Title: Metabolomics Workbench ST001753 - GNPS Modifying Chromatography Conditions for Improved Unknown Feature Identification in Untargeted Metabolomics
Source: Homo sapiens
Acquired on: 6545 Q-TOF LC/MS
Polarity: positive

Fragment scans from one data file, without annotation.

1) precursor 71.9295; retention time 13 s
43.951(4)
44.050(19)
46.066(5)
53.038(3)
55.055(13)
55.935(75)
56.050(11)
57.048(4)
57.058(18)
71.929(100)

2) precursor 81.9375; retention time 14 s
41.039(62)
53.940(12)
55.007(100)
55.934(63)

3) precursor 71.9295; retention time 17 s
42.034(15)
44.050(33)
44.228(2)
55.055(37)
55.935(44)
55.958(18)
56.049(11)
56.964(4)
57.057(36)
71.930(100)

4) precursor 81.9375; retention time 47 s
42.034(32)
53.039(100)
53.938(23)
55.935(9)

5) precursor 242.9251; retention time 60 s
106.950(34)
114.891(100)
114.926(4)

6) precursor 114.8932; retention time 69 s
40.962(60)
41.047(8)
43.029(12)
44.050(100)
44.062(44)
79.000(9)
114.891(9)

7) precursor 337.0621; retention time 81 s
62.982(2)
72.081(2)
103.984(2)
132.003(12)
138.052(8)
146.019(7)
160.035(2)
175.045(5)
178.008(4)
182.042(1)
203.076(23)
204.024(33)
217.055(4)
221.050(1)
233.050(9)
235.066(2)
247.065(7)
261.044(2)
275.058(1)
279.056(22)
293.071(3)
337.061(100)

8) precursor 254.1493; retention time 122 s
43.017(44)
95.059(40)
99.079(7)
110.070(100)
111.053(7)
112.085(5)
156.074(41)
180.124(9)
190.132(10)
193.132(13)
208.142(88)
209.126(9)
212.997(5)
236.138(5)
237.119(4)
254.148(36)

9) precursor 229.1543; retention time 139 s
58.064(5)
59.072(3)
60.080(18)
70.063(36)
114.053(6)
116.070(3)
124.073(5)
126.089(3)
142.084(53)
229.152(100)

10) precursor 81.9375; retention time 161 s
40.987(26)
41.039(100)
54.033(16)
56.965(6)
67.041(51)

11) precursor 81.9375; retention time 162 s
40.986(28)
42.035(61)
53.038(83)
53.064(5)
67.040(100)
67.063(8)
79.053(51)

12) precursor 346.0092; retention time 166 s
101.961(8)
111.971(10)
112.100(100)
113.105(16)
130.999(10)
140.002(27)
154.019(9)
156.035(9)
168.031(18)
186.007(16)
186.044(9)
187.053(13)
199.016(34)
212.024(33)
214.038(17)
215.047(10)
230.000(15)
243.006(31)
257.024(10)
258.029(69)
259.040(14)
302.015(13)

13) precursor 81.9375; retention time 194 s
49.988(29)
53.038(13)
54.034(20)
65.037(34)
67.041(100)
81.935(10)

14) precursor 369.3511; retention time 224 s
81.070(24)
95.085(27)
97.103(19)
105.071(20)
109.101(29)
111.117(17)
123.115(25)
135.116(44)
147.117(37)
157.108(13)
161.133(31)
177.160(12)
201.162(13)
203.176(12)
205.190(16)
215.179(21)
229.196(11)
272.175(14)
273.257(21)
287.271(11)
301.282(11)
369.347(100)

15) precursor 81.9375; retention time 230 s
42.043(100)
54.042(40)
55.053(65)
55.069(8)
81.937(46)

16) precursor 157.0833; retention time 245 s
52.948(100)
56.943(40)
56.964(15)
68.942(9)
68.997(5)
70.957(9)
72.937(17)
83.930(60)
85.961(5)
94.944(33)
96.938(17)
120.954(22)
122.084(11)
130.064(9)
138.923(10)

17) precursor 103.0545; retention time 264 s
51.021(11)
77.036(100)
103.052(16)

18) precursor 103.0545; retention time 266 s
51.021(12)
77.036(100)
103.051(16)

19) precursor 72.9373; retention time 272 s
42.033(4)
55.053(8)
55.933(79)
57.056(14)
72.936(100)

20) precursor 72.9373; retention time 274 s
45.034(7)
55.054(5)
55.934(75)
56.048(5)
57.058(14)
72.936(100)

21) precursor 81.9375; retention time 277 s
41.038(42)
54.039(63)
54.067(4)
67.040(39)
79.054(100)

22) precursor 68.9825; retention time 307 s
41.021(47)
41.039(79)
41.062(4)
42.034(100)
65.963(21)

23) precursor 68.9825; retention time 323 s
42.035(100)
42.040(77)
42.239(11)

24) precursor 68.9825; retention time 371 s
40.019(41)
40.987(13)
41.040(51)
42.034(100)

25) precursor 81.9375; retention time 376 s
53.037(14)
54.033(19)
54.945(18)
56.964(29)
67.041(100)

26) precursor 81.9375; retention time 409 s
40.028(19)
40.987(100)
53.039(64)
54.041(39)
56.057(48)
67.041(51)

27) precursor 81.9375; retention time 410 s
40.988(64)
53.039(6)
53.939(13)
65.040(84)
67.040(27)
67.952(100)

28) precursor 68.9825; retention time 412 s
40.987(4)
41.039(100)
41.064(5)
42.035(35)
55.934(38)

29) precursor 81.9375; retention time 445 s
50.043(8)
67.042(100)
79.940(30)
80.048(15)

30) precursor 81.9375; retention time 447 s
53.037(43)
54.035(44)
54.056(7)
55.054(37)
55.934(9)
67.042(100)
67.064(4)

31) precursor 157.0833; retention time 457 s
40.971(13)
52.947(68)
55.958(21)
56.942(14)
58.064(15)
67.933(9)
68.942(23)
70.958(27)
72.960(31)
72.986(100)
73.020(12)
83.928(10)
84.937(18)
84.973(9)
85.021(9)
96.938(55)
98.952(16)
100.930(13)
113.052(20)
116.974(12)
128.045(10)
129.015(11)

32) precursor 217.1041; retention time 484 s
55.932(3)
84.937(3)
85.012(9)
100.926(4)
128.875(15)
144.913(5)
156.865(7)
158.971(5)
167.860(5)
171.967(6)
180.918(10)
184.861(7)
192.917(10)
198.929(40)
217.105(100)

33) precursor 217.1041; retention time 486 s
56.051(14)
84.936(9)
95.041(2)
100.948(9)
115.076(7)
127.872(5)
129.913(6)
138.911(4)
144.914(8)
155.881(15)
156.864(9)
176.906(5)
180.909(3)
198.929(34)
217.105(100)

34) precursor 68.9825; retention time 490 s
40.495(41)
41.039(82)
42.035(100)
49.989(22)
52.940(21)

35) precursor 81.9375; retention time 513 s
42.034(100)
54.042(27)
80.051(51)

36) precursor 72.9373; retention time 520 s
44.992(5)
45.034(13)
55.935(76)
72.937(100)

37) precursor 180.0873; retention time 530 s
46.065(51)
72.083(4)
80.997(31)
109.031(5)
110.034(38)
120.954(83)
122.966(3)
134.893(6)
135.028(6)
135.968(11)
137.077(8)
138.963(14)
144.904(4)
150.965(4)
162.089(16)
180.088(100)

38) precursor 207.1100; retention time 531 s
85.063(4)
91.053(1)
103.052(2)
104.958(8)
107.051(9)
116.917(1)
120.078(11)
120.953(1)
121.050(8)
137.957(1)
144.914(20)
147.921(5)
158.970(8)
188.905(1)
190.999(4)
207.110(100)

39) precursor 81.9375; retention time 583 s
40.987(32)
49.990(100)
53.040(40)
67.041(47)

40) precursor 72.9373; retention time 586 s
55.935(75)
56.966(11)
72.937(100)

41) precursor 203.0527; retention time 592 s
51.940(58)
55.932(80)
68.936(72)
68.961(5)
72.939(59)
113.029(19)
113.043(57)
115.054(99)
126.874(65)
128.874(31)
138.907(24)
143.858(95)
144.914(26)
149.068(100)
149.115(7)
156.864(92)
172.858(68)
184.847(30)
203.050(11)

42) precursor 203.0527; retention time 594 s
69.018(100)
69.048(4)
82.030(35)
96.935(29)
107.086(43)
112.875(89)
113.026(63)
114.945(23)
114.960(24)
115.132(72)
128.871(11)
134.046(32)
143.859(31)
157.072(54)
157.873(99)
157.920(5)
159.873(60)
169.101(9)
172.862(25)
184.939(17)

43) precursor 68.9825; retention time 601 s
41.039(100)
41.065(5)
42.034(78)
53.937(28)
68.981(9)

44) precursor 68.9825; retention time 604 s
40.987(12)
41.040(24)
42.035(100)

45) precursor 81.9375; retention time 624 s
41.039(60)
55.043(77)
67.041(100)

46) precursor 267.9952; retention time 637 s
147.011(37)
147.982(30)
163.005(100)
226.966(16)

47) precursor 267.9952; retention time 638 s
56.964(4)
147.011(16)
147.982(28)
163.006(100)
226.967(6)

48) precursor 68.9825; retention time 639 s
40.494(23)
40.987(35)
41.039(43)
42.034(100)
52.940(26)
55.934(14)

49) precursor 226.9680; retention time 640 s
56.964(9)
84.958(8)
91.052(5)
113.964(10)
119.015(12)
147.011(82)
147.983(100)
150.898(6)
163.007(51)
165.987(8)
166.941(4)
186.849(7)
226.968(9)

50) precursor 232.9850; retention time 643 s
60.986(40)
68.942(31)
70.063(11)
83.939(16)
84.960(33)
86.088(14)
100.934(25)
114.947(56)
128.869(10)
129.021(35)
145.026(10)
146.921(17)
151.012(6)
153.020(6)
153.999(100)
169.022(81)
169.961(8)
173.911(14)
185.015(35)
187.021(12)

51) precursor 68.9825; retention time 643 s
40.601(13)
41.038(48)
42.035(100)
42.453(13)
52.940(98)
54.562(24)
68.985(9)

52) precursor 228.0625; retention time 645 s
85.043(14)
119.919(26)
135.868(78)
148.983(77)
163.009(59)
164.998(55)
167.857(8)
170.021(100)
171.850(61)
173.900(18)
195.859(27)
209.876(52)
211.031(45)
228.064(96)

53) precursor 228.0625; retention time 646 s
51.941(13)
67.934(53)
72.939(29)
101.961(74)
109.100(7)
115.082(8)
124.046(24)
126.962(46)
139.868(35)
139.974(35)
147.983(100)
148.983(72)
149.005(32)
164.007(17)
167.860(65)
170.018(22)
180.065(13)
209.872(20)

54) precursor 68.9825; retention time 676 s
40.987(100)
41.002(36)
41.040(54)
49.988(38)
54.034(96)

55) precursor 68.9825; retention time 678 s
40.987(9)
41.039(74)
42.033(100)
51.939(13)
65.965(43)
68.980(6)

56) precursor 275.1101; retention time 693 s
41.040(2)
97.931(2)
132.077(2)
139.976(4)
144.080(27)
146.057(11)
154.987(2)
156.888(10)
166.873(3)
187.011(2)
188.069(5)
189.994(3)
200.067(4)
200.914(2)
213.863(2)
215.027(3)
215.912(2)
217.099(11)
217.955(2)
218.101(2)
256.918(2)
275.110(100)

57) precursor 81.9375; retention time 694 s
42.035(100)
53.939(29)
54.044(64)

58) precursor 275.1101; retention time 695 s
130.060(7)
132.075(9)
133.064(14)
144.079(30)
145.081(4)
146.059(15)
156.015(2)
190.996(9)
208.932(17)
217.096(16)
229.134(7)
239.958(7)
243.833(6)
275.110(100)

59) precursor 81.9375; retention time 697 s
40.989(9)
55.053(20)
67.042(100)

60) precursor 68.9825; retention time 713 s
41.003(34)
42.034(100)
